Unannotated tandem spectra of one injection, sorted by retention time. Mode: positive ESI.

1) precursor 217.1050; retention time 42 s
111.0435,0.09 128.9524,0.08 143.0683,0.06 149.9829,0.08 151.9401,0.10 155.0682,0.12 173.0771,0.10 174.0799,0.12 175.9655,0.13 207.0535,0.06 217.1037,1.00

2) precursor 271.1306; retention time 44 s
99.0442,0.04 100.9956,0.03 134.9978,0.04 137.0152,0.03 152.0681,0.08 161.0081,0.05 161.0633,0.10 163.0225,0.04 178.9168,0.04 179.0231,0.08 181.0380,0.09 204.0138,0.05 207.0513,0.14 208.0601,0.02 233.0680,0.03 233.9485,0.05 249.1161,0.08 251.0779,0.20 254.1143,0.03 260.0824,0.04 271.1311,1.00

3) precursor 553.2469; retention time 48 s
119.0664,0.01 145.0245,0.01 151.9787,0.02 172.9613,0.01 173.9958,0.01 254.8510,0.01 269.0382,0.01 381.8705,0.01 391.9385,0.01 394.8831,0.01 437.2367,0.07 438.2305,0.01 439.1522,0.01 450.1468,0.01 451.2176,0.02 495.2408,0.40 496.1967,0.01 496.2498,0.08 497.2712,0.01 505.3138,0.01 511.7202,0.01 553.2455,1.00

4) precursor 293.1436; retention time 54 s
87.0430,0.07 89.0617,0.14 103.0222,0.07 119.0081,0.08 126.0470,0.08 133.0836,0.14 161.0107,0.10 161.0658,0.17 163.0241,0.15 177.0105,0.07 181.0368,0.10 193.1430,0.10 195.1487,0.08 196.0858,0.23 205.0305,0.09 207.0526,0.31 210.9095,0.07 227.9512,0.07 245.9490,0.11 251.0829,0.22 258.1758,0.10 293.1412,1.00

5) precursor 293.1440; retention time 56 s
89.0591,0.04 102.0918,0.04 126.0885,0.05 128.1048,0.04 139.0521,0.06 161.0658,0.08 163.0277,0.15 177.0253,0.04 181.0400,0.16 183.0781,0.04 189.0447,0.04 193.1360,0.04 196.0827,0.05 207.0514,0.15 218.1040,0.04 233.0692,0.12 251.0805,0.13 259.0398,0.04 271.1248,0.04 274.0994,0.04 291.0630,0.04 293.1434,1.00

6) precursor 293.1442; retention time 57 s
89.0650,0.14 153.9402,0.08 163.0256,0.30 168.9226,0.07 179.0205,0.07 202.1108,0.10 203.0460,0.06 206.1428,0.09 207.0547,0.24 222.9876,0.09 225.0690,0.06 249.1159,0.10 251.0773,0.10 252.0789,0.06 262.8642,0.08 263.9061,0.08 264.9210,0.10 267.7694,0.06 268.9911,0.08 271.1212,0.07 277.0962,0.11 293.1422,1.00

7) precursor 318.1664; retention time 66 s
89.0551,0.09 91.0630,0.07 102.0673,0.08 122.0612,0.08 137.0444,0.06 177.1042,0.06 220.1332,0.07 230.8929,0.05 236.9799,0.06 250.9433,0.07 255.2280,0.06 256.8839,0.06 276.1100,0.07 283.1793,0.07 283.9168,0.07 293.9850,0.06 294.7547,0.09 313.2033,0.05 315.6589,0.07 316.1576,0.06 316.2990,0.06 318.1640,1.00

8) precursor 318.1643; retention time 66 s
102.0667,0.09 126.0435,0.08 127.8923,0.08 131.9751,0.06 133.0614,0.05 133.0848,0.14 134.9428,0.07 151.1110,0.07 177.1087,0.05 181.0332,0.06 196.0609,0.05 200.0396,0.08 230.9897,0.06 237.1507,0.08 263.9012,0.05 266.9483,0.08 270.0482,0.07 275.0429,0.06 275.8914,0.05 286.8974,0.06 288.9427,0.07 318.1660,1.00

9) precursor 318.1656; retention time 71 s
89.0567,0.16 124.0824,0.06 129.0496,0.06 133.0839,0.05 145.0183,0.05 154.9361,0.05 165.0212,0.05 175.9012,0.04 177.1097,0.08 178.1144,0.05 188.0994,0.05 193.0567,0.04 231.0312,0.06 238.9118,0.05 244.8571,0.06 251.0788,0.04 252.0881,0.05 274.0959,0.06 283.1075,0.04 296.0013,0.05 315.0798,0.05 318.1654,1.00

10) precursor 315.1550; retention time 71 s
89.0598,0.13 103.0415,0.07 113.9827,0.04 133.0872,0.10 137.0131,0.04 147.0693,0.05 152.0601,0.06 160.0533,0.06 161.0687,0.10 175.9752,0.05 190.0501,0.06 191.0946,0.06 207.0538,0.09 221.0720,0.05 233.0678,0.07 251.0789,0.10 266.1809,0.07 277.0955,0.08 279.2349,0.04 291.8900,0.05 292.1260,0.05 315.1552,1.00

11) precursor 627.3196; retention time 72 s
103.0384,0.01 178.1149,0.01 253.0480,0.01 274.8724,0.01 348.8935,0.01 351.0894,0.01 391.7726,0.02 470.7512,0.01 499.2867,0.01 499.7162,0.01 508.1267,0.01 551.2886,0.01 551.4961,0.01 569.2665,0.01 569.3167,0.17 570.3019,0.03 583.3147,0.01 604.0956,0.01 624.3608,0.01 625.3568,0.01 625.3951,0.01 627.3204,1.00

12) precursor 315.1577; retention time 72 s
87.0457,0.05 89.0584,0.06 103.0383,0.09 137.0138,0.05 141.0049,0.05 144.0780,0.07 145.0154,0.05 156.1415,0.05 163.0276,0.14 169.1674,0.05 174.0696,0.06 183.0806,0.05 189.0467,0.07 189.0797,0.05 205.0353,0.05 233.0719,0.08 239.1569,0.05 251.0748,0.06 252.0860,0.05 263.8936,0.05 293.1468,0.05 315.1553,1.00

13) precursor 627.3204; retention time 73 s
104.0433,0.01 119.0726,0.01 182.0109,0.01 192.0577,0.01 202.9469,0.01 315.1789,0.02 384.1183,0.01 384.8779,0.01 393.2183,0.01 405.4842,0.01 446.6669,0.01 462.2884,0.01 471.4913,0.01 546.4370,0.01 550.3589,0.01 567.6989,0.01 569.2401,0.01 569.3129,0.17 570.3157,0.05 600.6376,0.01 613.8508,0.01 627.3198,1.00

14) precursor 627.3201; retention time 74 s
134.0992,0.01 175.1515,0.01 192.0212,0.01 243.9202,0.01 245.0999,0.01 250.9344,0.01 251.1466,0.01 311.8703,0.01 317.2059,0.01 381.0760,0.01 400.7792,0.01 444.8624,0.01 467.2022,0.01 472.9506,0.01 525.2927,0.01 569.3148,0.15 569.4827,0.01 570.3132,0.02 624.3676,0.01 625.3180,0.01 625.3717,0.01 627.3204,1.00

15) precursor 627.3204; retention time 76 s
107.0512,0.01 134.0801,0.01 396.2814,0.01 569.3159,0.08 570.3137,0.03 571.2769,0.01 578.5723,0.01 627.3209,1.00

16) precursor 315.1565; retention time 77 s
89.0579,0.14 103.0396,0.10 133.0878,0.15 144.0843,0.16 145.0118,0.10 146.0608,0.10 160.9843,0.11 166.0933,0.12 183.0757,0.13 194.9135,0.13 195.1218,0.16 199.0916,0.12 202.0877,0.13 207.0538,0.14 243.0547,0.10 251.0865,0.11 266.9051,0.09 278.8680,0.11 285.1080,0.12 291.9057,0.17 313.2065,0.12 315.1561,1.00

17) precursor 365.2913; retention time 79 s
110.0048,0.03 156.1390,0.44 157.1386,0.03 165.0290,0.02 171.1413,0.03 182.1168,0.02 183.1483,1.00 184.1558,0.16 201.8593,0.02 225.0410,0.04 243.1136,0.02 260.1328,0.04 269.8370,0.03 298.8824,0.03 306.2228,0.04 319.1866,0.03 335.1916,0.02 339.1674,0.02 359.2464,0.02 359.2730,0.03 363.2071,0.03 363.3648,0.03

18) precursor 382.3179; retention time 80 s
80.0566,0.04 112.9222,0.04 123.1158,0.04 156.0977,0.04 156.1374,0.55 166.0928,0.06 179.1051,0.04 183.1481,1.00 184.1534,0.12 196.0861,0.04 199.1339,0.13 235.0591,0.03 248.1135,0.07 256.0827,0.04 291.0801,0.04 293.1926,0.05 327.2088,0.04 332.8741,0.04 334.1282,0.04 347.8478,0.04 359.8582,0.04 361.2516,0.04

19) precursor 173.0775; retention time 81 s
84.9603,0.24 97.9902,0.15 113.9400,0.18 115.9987,0.41 120.9607,0.19 128.9855,0.15 132.0049,0.68 135.9457,0.21 136.0695,0.49 141.0618,0.22 143.9698,0.15 145.0744,0.66 146.0760,0.21 148.9772,0.21 150.0143,0.34 154.0785,0.42 154.9329,0.24 155.9793,0.17 159.0814,0.53 161.0902,0.47 170.0620,0.17 173.0788,1.00

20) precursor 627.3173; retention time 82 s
111.1166,0.04 126.0274,0.03 182.1105,0.05 255.2378,0.03 330.8171,0.03 330.9648,0.03 345.1088,0.03 369.1396,0.02 375.1874,0.04 451.8055,0.04 462.6674,0.03 474.9447,0.04 505.2769,0.02 521.6291,0.03 534.7599,0.02 558.0812,0.02 566.2268,0.03 569.3208,0.21 593.5943,0.03 611.3168,0.03 624.4164,0.05 627.3166,1.00

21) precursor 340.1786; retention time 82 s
89.0582,0.11 131.0036,0.09 133.0871,0.07 135.0842,0.12 155.0789,0.10 155.0954,0.07 157.0775,0.06 165.1596,0.06 177.1120,0.08 178.1201,0.07 182.0027,0.06 192.8932,0.09 195.0444,0.09 200.0300,0.07 205.0392,0.08 231.0227,0.11 239.1314,0.08 289.8660,0.10 331.2128,0.08 337.6689,0.09 338.1479,0.09 340.1784,1.00

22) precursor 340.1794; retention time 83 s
80.0552,0.05 82.0662,0.04 133.0877,0.06 137.0276,0.03 144.9981,0.04 156.1389,0.09 161.0130,0.03 172.9530,0.04 189.8696,0.03 190.8648,0.03 200.1066,0.03 209.1901,0.03 219.0474,0.05 226.0359,0.04 230.9553,0.03 266.9485,0.03 296.8724,0.04 310.8572,0.04 314.2175,0.04 319.0130,0.04 338.1840,0.06 340.1766,1.00

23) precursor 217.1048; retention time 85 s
140.9866,0.08 147.9626,0.11 187.9282,0.15 192.9285,0.09 193.1412,0.18 207.9096,0.10 212.9830,0.06 215.0897,0.08 217.1036,1.00

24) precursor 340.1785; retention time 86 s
80.0553,0.04 84.9602,0.03 125.0177,0.03 133.0893,0.03 137.1264,0.04 151.0939,0.03 163.0273,0.05 177.1119,0.08 199.0343,0.03 203.0554,0.03 212.0508,0.04 220.0923,0.04 237.0914,0.03 243.1276,0.03 305.8571,0.03 306.8713,0.04 309.7691,0.05 311.0424,0.04 332.2153,0.03 337.6674,0.03 338.6762,0.04 340.1791,1.00

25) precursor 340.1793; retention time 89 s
80.0514,0.02 89.0606,0.07 133.0662,0.02 133.0876,0.04 160.0587,0.02 160.9066,0.02 177.1157,0.02 178.1156,0.02 195.0639,0.02 208.0175,0.02 238.0471,0.02 243.8822,0.02 243.9064,0.02 257.1023,0.02 260.8793,0.02 265.9001,0.02 293.0807,0.02 322.2349,0.02 337.6725,0.02 338.1715,0.06 338.6709,0.02 340.1787,1.00

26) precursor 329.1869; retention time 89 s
89.0596,1.00 99.1075,0.12 102.0665,0.21 121.0330,0.14 122.0626,0.24 133.0831,0.51 134.0894,0.15 135.0986,0.12 156.1388,0.13 157.8982,0.12 166.0944,0.16 177.1116,0.39 186.9344,0.20 188.9169,0.13 210.0192,0.12 211.0922,0.12 212.9353,0.12 217.1063,0.12 227.1959,0.15 261.9061,0.17 266.0413,0.15 327.2112,0.20

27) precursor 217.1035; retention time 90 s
128.9560,0.13 131.9781,0.11 171.9461,0.07 174.9536,0.12 193.9517,0.07 217.1031,1.00

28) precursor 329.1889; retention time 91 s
81.0627,0.13 89.0603,0.42 131.9841,0.10 133.0884,1.00 144.0779,0.46 166.0947,0.17 168.9250,0.09 188.1051,0.10 189.1031,0.08 217.9676,0.08 245.8894,0.09 260.9713,0.08 263.9019,0.15 264.9147,0.09 282.9193,0.10 283.1693,0.11 286.2748,0.10 317.2112,0.09 326.9299,0.10 327.0765,0.10 327.1897,0.09 327.2382,0.10

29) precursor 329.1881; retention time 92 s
85.1029,0.07 89.0595,1.00 90.0609,0.07 113.0584,0.08 133.0886,0.63 135.0994,0.09 166.0893,0.22 173.0777,0.09 177.1102,0.36 188.0995,0.09 197.0332,0.11 209.9438,0.10 221.1391,0.22 227.9607,0.06 233.0472,0.07 238.9305,0.06 245.0518,0.09 280.0030,0.09 281.9141,0.08 282.8960,0.09 300.0605,0.07 305.9189,0.08

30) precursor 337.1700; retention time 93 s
89.0581,0.24 133.0884,0.11 144.0742,0.12 153.0678,0.14 166.0837,0.20 173.0819,0.11 174.0708,0.11 177.1198,0.11 181.0373,0.14 188.1104,0.29 189.0445,0.18 195.0860,0.11 205.0894,0.26 207.0567,0.11 210.1166,0.11 211.9211,0.11 225.0652,0.10 251.0874,0.12 293.1434,0.10 311.2704,0.12 330.9133,0.12 337.1714,1.00

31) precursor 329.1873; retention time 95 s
89.0586,1.00 96.0919,0.21 102.0666,0.17 112.0791,0.18 117.0944,0.22 123.1183,0.15 131.0671,0.38 133.0845,0.80 144.0789,0.40 149.1336,0.17 166.0882,0.51 173.0747,0.18 177.1164,0.46 188.1031,0.38 204.9464,0.22 209.1238,0.16 227.9655,0.16 265.8966,0.16 276.1542,0.14 283.1827,0.14 286.2838,0.15 311.1764,0.14

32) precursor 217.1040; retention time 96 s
153.9555,0.12 191.0243,0.15 194.9578,0.11 194.9902,0.10 197.9208,0.15 213.9736,0.10 215.0820,0.15 217.1049,1.00

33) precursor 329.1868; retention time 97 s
89.0610,1.00 90.0660,0.12 102.0639,0.15 123.0788,0.13 124.0424,0.11 132.0718,0.11 133.0869,0.53 139.0736,0.10 143.0828,0.12 144.0752,0.26 177.1179,0.12 183.0887,0.10 192.8736,0.15 226.8924,0.11 241.2147,0.09 250.0187,0.10 263.9076,0.11 265.0741,0.11 280.8195,0.10 286.1014,0.14 302.0648,0.11 327.1966,0.16

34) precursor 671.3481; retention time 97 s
91.0587,0.02 118.9213,0.02 128.0634,0.02 176.0963,0.02 185.1156,0.02 257.0884,0.02 293.1762,0.02 329.1655,0.02 415.0480,0.02 448.8794,0.03 456.7529,0.02 547.4692,0.02 549.6223,0.02 583.5397,0.03 608.0958,0.03 613.3422,0.19 614.3330,0.03 615.3750,0.02 630.6323,0.02 640.5255,0.02 668.4277,0.02 671.3450,1.00

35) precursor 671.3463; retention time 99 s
97.0640,0.02 179.1124,0.02 191.0881,0.02 236.1233,0.02 266.9227,0.02 278.0076,0.02 390.7404,0.01 411.2321,0.01 519.7363,0.01 566.1395,0.03 594.2620,0.02 613.2825,0.02 613.3410,0.12 613.8430,0.01 614.3391,0.08 615.3289,0.01 651.3726,0.02 666.3877,0.01 668.1932,0.01 669.3452,0.01 669.4502,0.01 671.3452,1.00

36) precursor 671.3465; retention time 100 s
104.0416,0.01 125.0948,0.02 145.0670,0.02 217.0624,0.01 236.1394,0.02 316.9771,0.02 318.1083,0.02 418.7621,0.01 462.7303,0.02 498.8000,0.02 527.7009,0.01 536.5111,0.02 557.1841,0.01 613.3416,0.20 613.5540,0.02 614.3335,0.04 629.8237,0.02 650.3718,0.01 669.3182,0.02 669.6248,0.01 669.6694,0.02 671.3455,1.00

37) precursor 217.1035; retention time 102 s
110.9116,0.08 125.9370,0.10 141.9606,0.07 155.0682,0.23 167.0669,0.09 171.9526,0.06 177.9647,0.06 193.9475,0.09 203.1520,0.14 217.1024,1.00

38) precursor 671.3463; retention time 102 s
117.0730,0.02 221.1413,0.01 266.1630,0.02 273.1976,0.01 279.1467,0.01 366.8286,0.01 442.2600,0.02 456.0842,0.01 514.1401,0.02 555.0302,0.02 565.9684,0.02 575.7348,0.01 597.2754,0.01 613.3352,0.10 614.3364,0.03 615.3589,0.01 633.7164,0.01 668.3985,0.01 669.3300,0.01 669.4117,0.01 671.3437,1.00

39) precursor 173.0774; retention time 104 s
84.9577,0.11 85.9383,0.08 122.0190,0.12 130.9626,0.12 131.9270,0.25 131.9736,0.11 132.0018,0.30 143.9496,0.12 145.0747,0.14 149.9300,0.07 149.9554,0.14 150.0148,0.25 167.9511,0.09 173.0805,1.00

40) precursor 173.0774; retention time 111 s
84.9368,0.17 84.9636,0.13 103.0246,0.11 105.0357,0.21 119.9463,0.14 125.9808,0.18 130.9660,0.55 140.9487,0.13 143.9707,0.12 145.0787,0.21 150.0142,1.00 154.0824,0.21 155.1110,0.14 167.9502,0.13 173.0784,0.46

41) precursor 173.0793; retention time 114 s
97.8699,0.08 107.9518,0.09 113.9416,0.15 117.9473,0.10 126.9713,0.10 130.9645,0.10 131.9272,0.17 131.9998,0.10 140.0380,0.14 144.0022,0.11 148.9768,0.05 149.0209,0.10 149.9385,0.18 149.9862,0.11 150.0126,1.00 155.9732,0.09 167.9455,0.11 173.0796,0.65

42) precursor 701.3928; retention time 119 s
90.0618,0.02 133.0835,0.02 134.0968,0.02 166.9998,0.02 170.7975,0.02 186.0870,0.02 200.1011,0.01 204.9599,0.01 229.9452,0.01 379.8292,0.02 391.1893,0.01 393.2166,0.02 414.8298,0.01 428.9408,0.02 486.6802,0.02 487.8598,0.01 556.6783,0.02 610.0839,0.02 639.3546,0.02 671.9914,0.02 699.4043,0.03 701.3949,1.00

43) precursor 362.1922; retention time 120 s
86.8719,0.03 89.0603,0.05 111.0721,0.04 133.0839,0.09 144.0788,0.04 151.0250,0.04 178.1156,0.02 188.1009,0.06 208.9795,0.06 228.1243,0.05 298.8521,0.04 313.8661,0.04 324.8818,0.04 329.8765,0.05 332.8633,0.04 337.1874,0.04 338.1967,0.04 353.2064,0.04 359.0753,0.03 359.6820,0.04 360.1783,0.05 362.1917,1.00

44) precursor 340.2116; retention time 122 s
80.0538,0.20 87.0422,0.07 89.0598,1.00 102.0696,0.08 117.0704,0.08 124.0809,0.33 133.0864,0.79 134.0897,0.20 142.9841,0.07 146.0926,0.09 155.1048,0.13 174.8966,0.07 177.0849,0.08 177.1087,0.44 195.1249,0.08 205.1324,0.09 208.9063,0.05 217.0866,0.06 221.1362,0.17 224.8986,0.09 239.1582,0.11 292.0080,0.09

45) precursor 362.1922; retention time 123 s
84.9583,0.02 87.0423,0.03 89.0587,0.12 90.8712,0.02 121.0978,0.03 144.0809,0.05 151.9927,0.03 159.1182,0.02 177.1054,0.02 207.1256,0.04 227.2096,0.02 256.2351,0.03 267.8416,0.02 305.8435,0.04 331.1739,0.02 332.9465,0.02 337.2089,0.03 337.6779,0.02 359.6809,0.07 360.1861,0.03 360.6802,0.03 362.1929,1.00

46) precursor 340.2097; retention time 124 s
80.0543,0.47 87.0401,0.06 89.0597,0.62 102.0676,0.30 117.0969,0.05 124.0793,0.22 131.0710,0.08 133.0847,1.00 134.0898,0.09 142.0907,0.05 155.0980,0.25 168.1112,0.05 177.1118,0.40 199.1359,0.04 207.0724,0.04 221.1405,0.11 225.9537,0.05 238.1341,0.06 239.1521,0.06 283.1689,0.04 311.1986,0.05 314.8249,0.05

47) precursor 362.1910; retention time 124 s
87.0450,0.02 89.0606,0.07 100.0681,0.01 102.0682,0.01 124.0751,0.01 133.0845,0.05 134.0883,0.01 144.0785,0.03 145.0082,0.01 164.9831,0.01 177.1112,0.02 195.0533,0.01 210.1180,0.01 217.1013,0.01 221.1386,0.01 253.0763,0.01 291.8641,0.01 323.8691,0.01 339.2191,0.01 359.6796,0.05 360.1881,0.03 362.1916,1.00

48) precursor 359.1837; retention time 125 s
87.0447,0.31 89.0577,1.00 103.0374,0.27 133.0854,0.46 144.0732,0.72 151.0613,0.14 177.1134,0.26 183.0777,0.33 189.0494,0.14 191.0864,0.14 207.0526,0.18 217.0364,0.14 221.1401,0.15 225.0585,0.32 225.9441,0.14 227.1039,0.33 233.0662,0.19 243.1517,0.18 251.0786,0.16 277.0988,0.30 303.1124,0.17 359.1814,0.86

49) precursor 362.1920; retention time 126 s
89.0572,0.01 98.0674,0.02 102.0666,0.04 106.0358,0.01 117.0740,0.01 124.0808,0.01 133.0888,0.01 144.0749,0.04 145.0792,0.02 171.0754,0.01 207.0703,0.02 210.1228,0.02 217.1102,0.01 221.1369,0.02 228.1106,0.01 233.0705,0.02 329.3493,0.01 337.2135,0.01 353.8583,0.01 359.6831,0.06 360.6886,0.02 362.1907,1.00

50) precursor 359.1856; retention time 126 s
89.0587,1.00 103.0365,0.12 131.0305,0.12 133.0840,0.40 144.0714,0.10 151.0678,0.12 161.0708,0.17 163.0278,0.41 166.0924,0.53 175.0948,0.10 177.1122,0.33 181.0369,0.14 189.0447,0.19 190.0457,0.11 205.0930,0.12 207.0495,0.20 218.0948,0.10 221.1480,0.12 233.0693,0.14 251.0794,0.16 305.1596,0.11 359.1817,0.81

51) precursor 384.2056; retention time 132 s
89.0597,0.12 123.0258,0.02 129.0506,0.02 131.0751,0.02 133.0864,0.08 144.0738,0.03 146.0976,0.02 158.0031,0.02 166.0906,0.03 177.1088,0.02 188.1042,0.06 191.0362,0.02 267.0976,0.02 280.0143,0.02 292.9251,0.02 303.3714,0.02 363.8800,0.02 364.1697,0.02 375.1894,0.02 381.6978,0.05 382.1952,0.02 384.2061,1.00

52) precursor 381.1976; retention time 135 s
89.0583,0.31 103.0391,0.13 131.0708,0.08 133.0869,0.45 134.0870,0.06 144.0751,0.28 151.0941,0.10 163.0291,0.17 166.0873,0.14 173.0805,0.10 174.0695,0.09 177.1087,0.11 188.1032,0.16 189.0435,0.06 195.0941,0.08 210.1109,0.08 233.0729,0.09 235.1263,0.06 251.0775,0.14 277.0863,0.08 293.1526,0.07 381.1972,1.00

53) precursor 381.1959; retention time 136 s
89.0590,0.52 102.0685,0.27 103.0371,0.15 124.0799,0.20 133.0876,0.39 134.0868,0.10 144.0782,0.23 151.0668,0.11 163.0916,0.08 166.0892,0.10 173.0838,0.30 186.0905,0.09 189.0755,0.08 191.0892,0.14 199.1218,0.13 251.0748,0.13 254.1460,0.09 277.0938,0.14 278.0297,0.09 283.1736,0.14 335.1661,0.09 381.1968,1.00

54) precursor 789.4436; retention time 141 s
99.0844,0.02 107.0821,0.04 165.0696,0.03 177.1156,0.03 227.1434,0.02 230.9746,0.02 245.1370,0.02 310.9286,0.03 324.0119,0.03 336.1275,0.03 354.2242,0.04 369.2538,0.03 419.9333,0.03 433.1900,0.02 438.8629,0.03 518.9037,0.02 520.5056,0.03 695.3024,0.03 785.4968,0.05 786.4902,0.03 787.4996,0.03 789.4456,1.00

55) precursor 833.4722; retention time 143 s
95.0522,0.02 131.0895,0.01 133.0858,0.02 144.0922,0.01 155.0700,0.01 164.0806,0.02 241.1002,0.01 242.0576,0.02 436.6706,0.01 440.2538,0.01 457.9485,0.02 463.2602,0.01 514.1122,0.01 515.1334,0.01 524.6130,0.02 563.9739,0.01 624.6711,0.01 762.0392,0.01 812.4877,0.03 829.5382,0.03 831.9015,0.01 833.4717,1.00

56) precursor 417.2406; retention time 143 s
87.0269,0.07 87.0473,0.12 89.0600,1.00 96.0848,0.07 117.0901,0.07 124.0807,0.07 133.0866,0.40 134.0866,0.10 135.1048,0.07 144.0730,0.07 147.0626,0.08 155.0963,0.10 163.0496,0.09 166.0883,0.18 168.1059,0.10 177.1114,0.39 199.1241,0.11 217.1141,0.09 232.1235,0.07 252.1326,0.10 282.1498,0.11 297.0327,0.07

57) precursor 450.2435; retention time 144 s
89.0592,0.14 102.0693,0.03 111.0775,0.01 133.0849,0.10 144.0772,0.08 155.1000,0.02 161.0630,0.01 166.0900,0.06 177.1117,0.03 188.1013,0.03 199.1261,0.01 207.0553,0.02 210.1218,0.02 221.1461,0.02 232.1281,0.02 251.0789,0.02 283.1736,0.01 302.0534,0.01 447.2334,0.07 447.7413,0.04 448.2419,0.03 450.2441,1.00

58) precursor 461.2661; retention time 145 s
87.0424,0.05 89.0593,1.00 107.0711,0.05 113.0574,0.03 133.0841,0.42 134.0913,0.07 139.0348,0.02 144.0774,0.22 155.0985,0.05 160.0726,0.03 166.0890,0.26 177.1099,0.29 178.1156,0.03 188.1066,0.04 199.1205,0.05 210.1164,0.10 219.1249,0.03 221.1380,0.09 283.1701,0.09 313.1586,0.03 343.1604,0.03 424.4373,0.03

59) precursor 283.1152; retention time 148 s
79.0512,0.14 89.0616,0.12 95.0860,0.14 109.0997,0.13 133.0841,0.12 133.9767,0.09 141.0465,0.15 147.0908,0.09 169.1014,0.13 184.0768,0.13 191.0731,0.09 205.1801,0.18 223.1012,0.10 225.8917,0.12 228.0530,0.20 237.0917,0.12 237.1141,0.16 266.9399,0.11 281.0914,0.28 281.1385,0.30 281.2063,0.12 283.1164,1.00

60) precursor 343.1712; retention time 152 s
80.0481,0.02 89.0583,0.02 95.0479,0.02 109.0634,0.02 116.9864,0.03 156.0782,0.02 163.0741,0.03 179.1073,0.02 210.0487,0.02 235.9644,0.02 240.2423,0.03 249.1488,0.02 251.0777,0.04 255.0998,0.02 267.1564,0.04 281.1301,0.03 283.2550,0.02 285.1362,0.02 319.0869,0.02 341.0682,0.03 341.1593,0.12 343.1710,1.00

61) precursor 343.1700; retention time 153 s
87.0459,0.10 95.0838,0.09 113.0180,0.08 119.0693,0.10 127.0744,0.09 131.0740,0.11 137.0636,0.13 139.1134,0.20 142.0081,0.12 165.0352,0.09 193.0603,0.09 237.0767,0.08 246.1020,0.09 259.0909,0.10 277.0938,0.09 289.0253,0.08 295.0953,0.09 314.1938,0.12 341.1533,0.50 341.1949,0.09 341.3549,0.09 343.1692,1.00

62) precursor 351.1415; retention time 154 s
85.0262,0.18 93.0675,0.15 110.9754,0.15 131.0506,0.20 142.0555,0.16 147.1108,0.14 153.0828,0.12 162.0941,0.16 177.1118,0.27 179.0987,0.15 189.0135,0.17 189.0495,0.15 207.0616,0.12 210.1174,0.13 213.1431,0.22 269.1487,0.10 277.2172,0.10 292.1234,0.19 297.1772,0.13 314.0907,0.13 349.1610,0.29 351.1419,1.00

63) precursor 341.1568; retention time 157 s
116.0585,0.08 121.0130,0.10 123.0796,0.07 129.0694,0.09 136.0108,0.09 137.1109,0.09 160.0849,0.06 169.0779,0.07 173.1225,0.08 184.9957,0.07 195.0612,0.10 197.1199,0.06 209.0738,0.09 219.0136,0.06 280.1274,0.06 281.1432,0.10 322.0650,0.09 339.1354,0.14 339.1700,0.13 339.2132,0.06 339.2641,0.07 341.1591,1.00

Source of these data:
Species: Homo sapiens
MS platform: maXis
Preparation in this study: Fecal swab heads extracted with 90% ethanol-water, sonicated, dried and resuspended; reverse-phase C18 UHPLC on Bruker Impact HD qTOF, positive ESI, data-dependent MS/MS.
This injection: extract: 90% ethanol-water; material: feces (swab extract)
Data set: AMG Veg 500 09222016
Keywords: fecal, American Gut, plant eaters
